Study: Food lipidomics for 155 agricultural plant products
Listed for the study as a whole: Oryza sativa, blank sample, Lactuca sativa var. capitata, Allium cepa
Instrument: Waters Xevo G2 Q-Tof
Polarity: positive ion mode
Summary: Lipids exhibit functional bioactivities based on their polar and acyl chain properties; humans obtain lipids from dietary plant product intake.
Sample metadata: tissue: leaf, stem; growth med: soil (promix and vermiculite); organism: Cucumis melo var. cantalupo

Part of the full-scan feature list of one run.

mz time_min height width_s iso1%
183.150 2.46 4.0e2 13 -
114.090 2.48 3.6e2 5 -
1077.551 2.49 8.5e2 5 242
111.089 2.50 5.1e2 10 -
601.523 2.50 4.3e2 4 -
748.474 2.51 1.2e3 6 64
282.274 2.53 8.3e2 5 -
690.515 2.53 5.4e2 7 -
586.416 2.53 5.0e2 14 -
509.362 2.53 4.3e2 11 -
167.107 2.56 1.2e3 7 -
582.399 2.56 6.2e2 10 -
221.158 2.56 5.3e2 7 -
491.350 2.56 5.1e2 9 -
508.358 2.56 3.7e2 11 -
659.476 2.59 6.7e2 7 53
155.105 2.59 3.4e2 4 -
581.398 2.61 9.0e2 9 -
645.416 2.61 7.4e2 5 -
265.254 2.61 5.2e2 8 -
241.220 2.61 3.7e2 7 -
828.542 2.62 1.5e3 10 -
415.295 2.62 1.3e3 4 35
823.546 2.62 5.8e2 6 -
428.282 2.62 5.6e2 4 -
714.503 2.62 4.8e2 4 -
712.495 2.62 4.1e2 16 -
845.509 2.66 6.7e2 6 -
271.275 2.66 6.5e2 8 -
328.328 2.66 3.7e2 7 -
866.603 2.66 3.4e2 5 -
829.513 2.67 1.5e3 3 67
607.286 2.67 1.4e3 2 -
778.505 2.67 6.6e2 7 -
190.955 2.67 5.1e2 5 -
607.307 2.67 3.7e2 7 -
529.393 2.67 3.4e2 6 -
171.149 2.68 9.2e2 9 -
184.074 2.68 6.5e2 7 -
568.431 2.69 4.5e2 11 -
